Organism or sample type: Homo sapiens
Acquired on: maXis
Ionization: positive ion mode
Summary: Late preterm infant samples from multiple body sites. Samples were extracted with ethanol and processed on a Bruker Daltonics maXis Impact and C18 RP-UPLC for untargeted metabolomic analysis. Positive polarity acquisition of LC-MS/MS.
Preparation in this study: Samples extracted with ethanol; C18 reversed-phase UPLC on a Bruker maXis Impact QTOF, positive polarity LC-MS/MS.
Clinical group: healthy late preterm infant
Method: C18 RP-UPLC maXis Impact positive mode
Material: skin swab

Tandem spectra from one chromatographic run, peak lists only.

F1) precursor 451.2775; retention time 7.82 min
Big peaks (>50%) | 451.2761
Small peaks (<15%) | 89.0626	133.1017	135.1230	163.1127	205.1658	215.1468	229.1614	233.1575	383.3401	395.2141	435.3359	448.3079	449.3289

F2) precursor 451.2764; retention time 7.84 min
Big peaks (>50%) | 451.2768
Small peaks (<15%) | 89.0627	105.0380	105.0741	133.0903	177.1209	205.1638	229.1642	233.1595	239.1540	383.3405	395.2108	435.3476

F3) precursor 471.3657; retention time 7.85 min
Big peaks (>50%) | 453.3469
Mid-size peaks (15-50%) | 383.3425	384.3320	425.3511	426.3565	435.3358	454.3511	455.3528	469.3411
Small peaks (<15%) | 107.0899	121.1063	133.1016	201.1628	409.3215

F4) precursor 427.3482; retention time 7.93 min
Big peaks (>50%) | 427.3488
Small peaks (<15%) | 125.0950	133.1082	137.1398	151.0787	157.1040	173.1394	179.0782	191.1106	225.0756	225.1698	381.3251	382.3353	425.3371

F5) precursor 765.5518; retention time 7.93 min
Big peaks (>50%) | 765.5482
Small peaks (<15%) | 89.0648	133.0876	177.1165	337.1100	338.1125	449.3116	450.3129	451.2204	451.2766	452.2797	762.5224	763.4459

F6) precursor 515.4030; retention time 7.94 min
Big peaks (>50%) | 515.4008
Small peaks (<15%) | 513.3848

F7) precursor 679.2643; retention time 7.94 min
Big peaks (>50%) | 337.1119	365.1435	677.4947
Mid-size peaks (15-50%) | 366.1472
Small peaks (<15%) | 133.0880	165.0938	338.1153	339.1210	365.0626	366.0988	367.1476	676.4629	677.3446

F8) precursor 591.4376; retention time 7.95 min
Big peaks (>50%) | 411.3715	589.4396
Mid-size peaks (15-50%) | 412.3744
Small peaks (<15%) | 157.1073	317.1801	413.3781	429.3792	430.3871

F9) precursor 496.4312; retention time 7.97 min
Big peaks (>50%) | 493.3370	494.3442
Mid-size peaks (15-50%) | 439.2044
Small peaks (<15%) | 89.0629	133.0905	283.1862	383.1387	477.3401	494.5797

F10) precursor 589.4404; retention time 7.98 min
Big peaks (>50%) | 411.3707	589.4405
Mid-size peaks (15-50%) | 412.3733
Small peaks (<15%) | 133.0881	135.1207	165.0950	333.2887	337.1098	393.3615	411.2947	413.3817	429.3795	587.3015	587.4133

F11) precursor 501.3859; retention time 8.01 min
Big peaks (>50%) | 501.3865
Small peaks (<15%) | 111.0415	156.0840	337.1702	499.3792

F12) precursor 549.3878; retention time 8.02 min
Big peaks (>50%) | 546.4160	549.3871
Mid-size peaks (15-50%) | 547.4198
Small peaks (<15%) | 109.1060	142.0664	233.0799	337.1112	338.1143	545.4080	547.2623

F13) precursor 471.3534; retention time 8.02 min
Big peaks (>50%) | 113.0245	147.1194	339.2717	411.3330	469.3358
Mid-size peaks (15-50%) | 133.1060	137.1328	163.1548	185.0137	203.0220	341.2980	369.3230	412.3431	437.3474

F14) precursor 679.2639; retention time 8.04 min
Big peaks (>50%) | 337.1125	365.1439	677.4941
Mid-size peaks (15-50%) | 366.1480
Small peaks (<15%) | 338.1135	367.1508

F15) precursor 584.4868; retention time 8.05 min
Big peaks (>50%) | 133.0925	177.1191	581.4278
Mid-size peaks (15-50%) | 89.0625	149.1043	227.1252	267.1613	313.2831	483.3686	559.3415	581.3700

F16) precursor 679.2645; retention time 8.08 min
Big peaks (>50%) | 365.1438	677.4941
Mid-size peaks (15-50%) | 337.1124	366.1474
Small peaks (<15%) | 338.1122	367.1492	514.4184	676.4255

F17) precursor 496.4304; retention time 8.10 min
Big peaks (>50%) | 493.3372
Mid-size peaks (15-50%) | 365.2014	439.1998	441.2177	494.3404	494.5754
Small peaks (<15%) | 133.0904	494.2967

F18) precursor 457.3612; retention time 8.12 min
Big peaks (>50%) | 457.3595
Small peaks (<15%) | 95.0886	109.1060	121.1057	149.1361	175.1495	187.1505	215.1499	283.2150	421.3533	422.3605	437.3498	439.3652	455.3611

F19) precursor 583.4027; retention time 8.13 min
Big peaks (>50%) | 583.4042
Small peaks (<15%) | 85.1036	89.0612	125.1006	133.0897	365.1426	483.3854	580.3969	581.3834

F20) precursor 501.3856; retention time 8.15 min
Big peaks (>50%) | 501.3852
Small peaks (<15%) | 498.2917	499.2892	499.3761

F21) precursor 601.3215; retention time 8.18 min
Big peaks (>50%) | 601.3223
Mid-size peaks (15-50%) | 315.1036
Small peaks (<15%) | 179.0725	259.0400	316.1075	443.1920	471.1852	499.2535	501.2677	527.2476	528.2510	545.2586	546.2612	599.4247

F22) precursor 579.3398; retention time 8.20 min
Big peaks (>50%) | 263.0009
Mid-size peaks (15-50%) | 180.9940	235.0053	244.9895
Small peaks (<15%) | 152.9991	162.9833	199.0054	219.0104	237.0578	264.0037	319.0651	375.1276	393.1381	449.2015

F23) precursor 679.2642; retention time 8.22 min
Big peaks (>50%) | 337.1128	365.1425
Mid-size peaks (15-50%) | 366.1486
Small peaks (<15%) | 101.0720	180.9941	215.1351	262.9925	338.1149	339.1082	365.0501	367.1451	677.4353	677.4880

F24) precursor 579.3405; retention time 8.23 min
Big peaks (>50%) | 263.0011
Mid-size peaks (15-50%) | 180.9941	235.0058	244.9906
Small peaks (<15%) | 152.9989	162.9828	199.0047	216.9951	219.0108	237.0573	264.0038	319.0650	393.1384	449.2024

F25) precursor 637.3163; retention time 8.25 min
Big peaks (>50%) | 581.2521
Mid-size peaks (15-50%) | 337.0302	393.0941	525.1890	582.2556	637.3167
Small peaks (<15%) | 147.1197	239.0512	325.2043	337.1110	394.0986	469.1257	526.1923	583.2565

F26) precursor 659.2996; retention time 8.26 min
Big peaks (>50%) | 657.4669	659.2992
Small peaks (<15%) | 337.1148	365.1500

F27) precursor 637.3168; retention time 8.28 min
Big peaks (>50%) | 581.2531
Mid-size peaks (15-50%) | 337.0312	393.0928	525.1902	582.2575	637.3142
Small peaks (<15%) | 147.1206	239.0510	325.2036	337.1111	338.0322	526.1921	583.2589	635.4231

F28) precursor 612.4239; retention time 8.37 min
Big peaks (>50%) | 612.4231
Small peaks (<15%) | 117.0954	180.9941	259.0384	269.1454	283.2645	315.1003	317.1773	337.1069	389.1749	609.3538	609.4117	609.9199	610.3986

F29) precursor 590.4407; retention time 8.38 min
Big peaks (>50%) | 587.4219
Mid-size peaks (15-50%) | 588.4240
Small peaks (<15%) | 99.0813	108.0894	117.0969	175.1370	180.9929	411.3690	587.8998	590.4335

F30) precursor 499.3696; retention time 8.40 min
Big peaks (>50%) | 499.3677
Small peaks (<15%) | 189.1696	455.3559	496.3519	497.2843	497.3314	497.3890

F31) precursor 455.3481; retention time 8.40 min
Big peaks (>50%) | 455.3424
Mid-size peaks (15-50%) | 453.3456
Small peaks (<15%) | 149.1262	173.1394	315.2202	407.3350	435.3331	437.3470	438.3558

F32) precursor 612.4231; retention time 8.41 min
Big peaks (>50%) | 612.4226
Small peaks (<15%) | 203.0290	315.1045	317.1805	447.3029	457.2705	459.2840	477.2990	505.2913	506.2899	507.2862	609.3529	609.4249	610.3582

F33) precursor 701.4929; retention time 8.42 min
Big peaks (>50%) | 701.4927
Small peaks (<15%) | 310.2796	311.2877	337.1030	365.1461	699.4805

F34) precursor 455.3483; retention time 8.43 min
Big peaks (>50%) | 455.3445
Mid-size peaks (15-50%) | 437.3504
Small peaks (<15%) | 119.0875	135.1197	149.0666	173.1338	203.1846	217.1652	297.1909	395.3405	435.3315	438.3514	453.3121	453.3545

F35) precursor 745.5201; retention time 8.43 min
Big peaks (>50%) | 745.5168
Small peaks (<15%) | 184.0817	337.1136	669.3908	742.4996	742.5546	743.5196

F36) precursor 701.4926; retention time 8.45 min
Big peaks (>50%) | 701.4921
Small peaks (<15%) | 337.1134	365.1461	625.3679	698.4557	698.4926	699.4597

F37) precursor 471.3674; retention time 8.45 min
Big peaks (>50%) | 471.3739
Small peaks (<15%) | 123.1214	149.1350	251.0515	307.1173	363.1713	469.3257	469.3761

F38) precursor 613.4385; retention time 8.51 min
Big peaks (>50%) | 613.4384
Mid-size peaks (15-50%) | 611.4154	611.9134
Small peaks (<15%) | 317.1856	337.1140	459.2862	610.3366	611.8461

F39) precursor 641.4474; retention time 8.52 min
Big peaks (>50%) | 641.4447
Mid-size peaks (15-50%) | 337.1135
Small peaks (<15%) | 127.1176	175.1319	261.1165	305.1635	325.2053	338.1209	422.3521	576.2911	638.4339	638.9230	639.3623	639.4256

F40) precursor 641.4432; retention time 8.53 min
Big peaks (>50%) | 641.4456
Mid-size peaks (15-50%) | 325.2051
Small peaks (<15%) | 117.0927	189.1155	305.1660	326.2175	337.1080	338.1135	365.1455	638.3821	638.4297	638.9202	639.4372	639.8937

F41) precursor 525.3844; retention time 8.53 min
Big peaks (>50%) | 525.3845
Mid-size peaks (15-50%) | 523.3675
Small peaks (<15%) | 313.2653	522.6030

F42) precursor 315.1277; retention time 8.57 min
Big peaks (>50%) | 149.0631
Mid-size peaks (15-50%) | 105.0371
Small peaks (<15%) | 106.0394	150.0670

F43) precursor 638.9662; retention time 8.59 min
Big peaks (>50%) | 325.2039	337.1080
Mid-size peaks (15-50%) | 305.1644	338.1102	635.4497	637.4034

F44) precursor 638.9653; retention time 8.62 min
Big peaks (>50%) | 325.2018	337.1092
Mid-size peaks (15-50%) | 117.0931	199.1394	326.2067	563.3890	637.3375	637.3843	637.4316

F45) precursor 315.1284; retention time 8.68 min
Big peaks (>50%) | 149.0622
Mid-size peaks (15-50%) | 105.0361	150.0651
Small peaks (<15%) | 106.0393

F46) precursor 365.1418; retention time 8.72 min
Big peaks (>50%) | 365.1414
Small peaks (<15%) | 105.0351	105.0715	109.1035	117.0719	145.1045	159.1211	243.1029

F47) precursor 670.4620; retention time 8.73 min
Big peaks (>50%) | 670.4649
Small peaks (<15%) | 175.1348	325.2062	337.1089	365.1404	389.2522	667.4046	667.4343	667.5252	668.4182	668.5200

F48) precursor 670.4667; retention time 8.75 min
Big peaks (>50%) | 670.4654
Small peaks (<15%) | 117.0946	325.2063	365.1472	366.1487	667.4094	667.5219	668.4131	668.5196

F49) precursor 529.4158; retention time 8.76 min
Big peaks (>50%) | 529.4160
Small peaks (<15%) | 527.3986

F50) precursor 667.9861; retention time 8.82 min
Big peaks (>50%) | 117.0941	325.2062	337.1110	665.4861
Mid-size peaks (15-50%) | 175.1327	365.1438	389.2669	425.3525	447.3069	621.4187	664.4969

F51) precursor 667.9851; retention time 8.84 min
Big peaks (>50%) | 365.1426	459.3314	665.5072
Mid-size peaks (15-50%) | 117.0942	157.1173	175.1367	325.2049	366.1449	447.2990	664.4773

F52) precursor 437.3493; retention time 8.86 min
Big peaks (>50%) | 437.3479
Small peaks (<15%) | 135.1187	137.1375	145.1044	161.1364	173.1377	177.1652	199.1521	213.1377	227.1467	235.1738	287.2382	419.3377	422.3177

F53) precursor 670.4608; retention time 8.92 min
Big peaks (>50%) | 670.4624
Mid-size peaks (15-50%) | 667.4346
Small peaks (<15%) | 197.0071	325.2041	365.1413	667.0919	667.4988	668.4388	668.5099

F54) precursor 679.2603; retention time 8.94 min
Big peaks (>50%) | 365.1414
Mid-size peaks (15-50%) | 337.1105	366.1448
Small peaks (<15%) | 87.0467	108.0876	117.0945	157.1288	175.1371	338.1154	339.1202	365.0648	367.1492	676.4536	677.4279

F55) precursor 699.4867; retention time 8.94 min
Big peaks (>50%) | 699.4848
Small peaks (<15%) | 337.1097	349.1892	447.2950	563.3914	621.4365	679.4582	697.4360	697.4750	697.9533

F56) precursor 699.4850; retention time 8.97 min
Big peaks (>50%) | 699.4852
Small peaks (<15%) | 117.0946	175.1388	331.2176	337.1084	349.1902	389.2589	447.2976	448.3004	506.3458	563.3896	697.4722	697.5331	697.9665

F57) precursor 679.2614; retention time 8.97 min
Big peaks (>50%) | 365.1418
Mid-size peaks (15-50%) | 337.1091	366.1450
Small peaks (<15%) | 87.0471	108.0869	117.0933	137.1100	157.1269	175.1377	338.1142	339.1118	367.1522	675.9615	677.4705

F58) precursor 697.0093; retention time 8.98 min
Big peaks (>50%) | 117.0940	157.1063	175.1356	186.1280	337.1114	389.2560	447.3013	459.3371	505.3419	563.3832	621.4265	679.4767	695.4573

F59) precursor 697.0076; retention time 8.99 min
Big peaks (>50%) | 505.3448	693.4665
Mid-size peaks (15-50%) | 157.1061	175.1389	186.1280	233.1840	337.1082	371.2454	389.2589	447.3026	563.3891	694.3695	694.4778	695.4794

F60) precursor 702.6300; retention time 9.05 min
Big peaks (>50%) | 384.3325	699.4833	699.9860
Mid-size peaks (15-50%) | 365.1421	385.3365	401.3579	665.6038	698.9789	700.4892
Small peaks (<15%) | 105.0720	355.3032	402.3620	666.6094	700.9888

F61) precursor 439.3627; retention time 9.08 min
Big peaks (>50%) | 439.3645
Small peaks (<15%) | 107.0865	123.0850	133.1030	147.1198	149.0967	173.1355	187.1535	189.1687	215.1835	219.1745	233.1998	287.2360

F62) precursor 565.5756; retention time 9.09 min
Big peaks (>50%) | 282.2842	310.3153
Mid-size peaks (15-50%) | 299.3095	309.3326	311.3185	327.3445
Small peaks (<15%) | 281.2985	283.2915	300.2930	328.3479	337.1120	563.3798	563.4590	565.5678

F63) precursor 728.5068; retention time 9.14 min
Big peaks (>50%) | 728.5071
Mid-size peaks (15-50%) | 725.8384
Small peaks (<15%) | 157.1253	175.1375	389.2649	447.2973	621.4153	679.4644	724.9797	725.5020	725.6321	726.1724	726.5068	726.8403

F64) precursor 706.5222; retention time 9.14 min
Big peaks (>50%) | 365.1422
Mid-size peaks (15-50%) | 117.0932	175.1361	366.1446
Small peaks (<15%) | 87.0468	108.0866	137.1080	157.1263	233.1728	337.1124	367.1502	702.9623	703.5533	704.5376

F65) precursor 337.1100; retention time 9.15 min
Big peaks (>50%) | 337.1106
Small peaks (<15%) | 86.0616	97.1013	100.0780	107.0901	111.0847	135.1219	218.8717	335.1825

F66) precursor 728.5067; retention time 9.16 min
Big peaks (>50%) | 728.5059
Small peaks (<15%) | 117.0923	175.1398	186.1277	389.2602	447.2999	505.3466	563.3827	621.4203	724.9771	725.5052	725.8395	726.1738	726.5081

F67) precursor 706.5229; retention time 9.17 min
Big peaks (>50%) | 365.1393
Mid-size peaks (15-50%) | 108.0878	117.0925	175.1366	366.1460
Small peaks (<15%) | 87.0460	99.0831	115.0778	137.1100	157.1252	233.1790	702.9562	703.5338	704.5435

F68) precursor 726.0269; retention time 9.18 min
Big peaks (>50%) | 117.0934	175.1375	371.2546	389.2579	447.3015	505.3438	723.3976	724.4690
Mid-size peaks (15-50%) | 157.1064	563.3854	621.4186	679.4711	723.6223	724.4202

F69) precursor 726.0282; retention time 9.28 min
Big peaks (>50%) | 337.1108	723.4062
Mid-size peaks (15-50%) | 115.0773	117.0913	175.1395	329.2000	365.1407	447.3020	724.4041	724.4810

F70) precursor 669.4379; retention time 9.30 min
Big peaks (>50%) | 669.4414
Mid-size peaks (15-50%) | 667.4105
Small peaks (<15%) | 325.2036	337.1003	365.1445	646.4382	646.9253

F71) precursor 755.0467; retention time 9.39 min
Big peaks (>50%) | 117.0941	389.2586	447.2975	505.3479	563.3821	621.4181	679.4651
Mid-size peaks (15-50%) | 99.0835	157.1100	186.1276	244.1661	337.1094	448.3085	737.5153

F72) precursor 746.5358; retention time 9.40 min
Big peaks (>50%) | 117.0927	175.1357	389.2552	447.2989	505.3408	563.3842	621.4238	679.4709
Mid-size peaks (15-50%) | 157.1056	186.1284	233.1799	313.2045	331.2140	737.5079

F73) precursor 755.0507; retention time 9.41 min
Big peaks (>50%) | 117.0933	175.1362	389.2574	447.3000	505.3479	563.3773	564.3946	621.4322	622.4335	679.4630
Mid-size peaks (15-50%) | 157.1094	186.1288	737.5172	751.5212

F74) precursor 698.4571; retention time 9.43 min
Big peaks (>50%) | 698.4573
Small peaks (<15%) | 337.1076	359.2086	384.3272	675.4606	675.9590

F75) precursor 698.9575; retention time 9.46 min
Big peaks (>50%) | 698.9622
Small peaks (<15%) | 337.1156	384.3357	675.4410	675.9518

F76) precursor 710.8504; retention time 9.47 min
Big peaks (>50%) | 365.1418
Mid-size peaks (15-50%) | 366.1426
Small peaks (<15%) | 101.0623	108.0892	115.0774	117.0932	175.1377	186.1295	337.1050	367.1451	389.2567	505.3376	679.4691	707.5117

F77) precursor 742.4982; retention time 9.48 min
Big peaks (>50%) | 742.5002
Mid-size peaks (15-50%) | 115.0787	389.2584	447.2976	505.3401	563.3862
Small peaks (<15%) | 117.0924	175.1341	233.1779	313.1997	331.2066	445.2808	619.4080	621.4282

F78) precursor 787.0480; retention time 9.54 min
Big peaks (>50%) | 787.0469
Small peaks (<15%) | 117.0928	175.1322	184.0757	186.1284	215.1501	233.1783	337.1084	389.2581	447.2992	505.3362	563.3815	621.4241	785.5406

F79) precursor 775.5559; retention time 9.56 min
Big peaks (>50%) | 117.0935	175.1356	186.1276	389.2546	447.2986	505.3397	563.3817	621.4238	679.4668
Mid-size peaks (15-50%) | 157.1060	157.1255	313.2028	448.3017	737.5089

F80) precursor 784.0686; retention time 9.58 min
Big peaks (>50%) | 117.0934	175.1365	186.1251	389.2592	447.2967	505.3381	563.3894	621.4235
Mid-size peaks (15-50%) | 184.0796	233.1766	337.1083	679.4708	726.5057	737.5132

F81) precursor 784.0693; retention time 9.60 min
Big peaks (>50%) | 115.0775	117.0940	175.1349	184.0806	186.1283	389.2583	447.2985	505.3492	563.3734	621.4222	679.4586	737.5061
Mid-size peaks (15-50%) | 157.1259	233.1806

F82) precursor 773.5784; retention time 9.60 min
Big peaks (>50%) | 115.0778	117.0934	175.1351	389.2552	447.2966	505.3416	563.3802	621.4250	679.4665
Mid-size peaks (15-50%) | 157.1059	157.1247	186.1271	448.3018	737.5085

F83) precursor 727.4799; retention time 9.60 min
Big peaks (>50%) | 727.4782
Mid-size peaks (15-50%) | 725.5002	725.8396
Small peaks (<15%) | 87.0474	108.0861	117.0936	175.1322	233.1777	563.3755	704.4705	704.9835

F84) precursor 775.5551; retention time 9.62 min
Big peaks (>50%) | 115.0775	117.0928	175.1348	389.2558	447.2986	505.3388	563.3847	621.4245	679.4702	737.5074
Mid-size peaks (15-50%) | 157.1056	186.1273	448.3012	503.3279

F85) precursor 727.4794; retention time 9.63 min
Big peaks (>50%) | 727.4789
Mid-size peaks (15-50%) | 725.4985	725.8362
Small peaks (<15%) | 108.0860	233.1781	337.1123	417.2477	704.4679

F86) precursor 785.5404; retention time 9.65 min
Big peaks (>50%) | 785.5409
Small peaks (<15%) | 108.0897	117.0941	157.1264	175.1371	184.0765	215.1449	233.1807	389.2578	447.2973	505.3473	563.3868	621.4212	679.4657

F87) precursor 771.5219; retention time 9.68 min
Big peaks (>50%) | 771.5226
Mid-size peaks (15-50%) | 115.0786	389.2582	447.3032	621.4248
Small peaks (<15%) | 117.0924	157.1071	175.1404	445.2862	505.3373	506.3526	563.3850	679.4631	737.5021

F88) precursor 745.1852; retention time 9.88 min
Big peaks (>50%) | 744.8488	745.1829	745.5172

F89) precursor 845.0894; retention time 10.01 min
Big peaks (>50%) | 845.0895
Small peaks (<15%) | 117.0935	175.1377	186.1279	208.9165	337.1087	447.2874	563.3802	621.4243	622.4081	679.4531	737.5057	843.4937	843.5826

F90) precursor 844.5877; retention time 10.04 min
Big peaks (>50%) | 844.5892
Small peaks (<15%) | 157.1050	186.1308	337.1070	389.2620	447.2928	505.3364	506.3383	563.3792	621.4324	679.4681	737.5067

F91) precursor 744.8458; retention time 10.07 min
Big peaks (>50%) | 744.8539
Small peaks (<15%) | 337.1082	558.0295
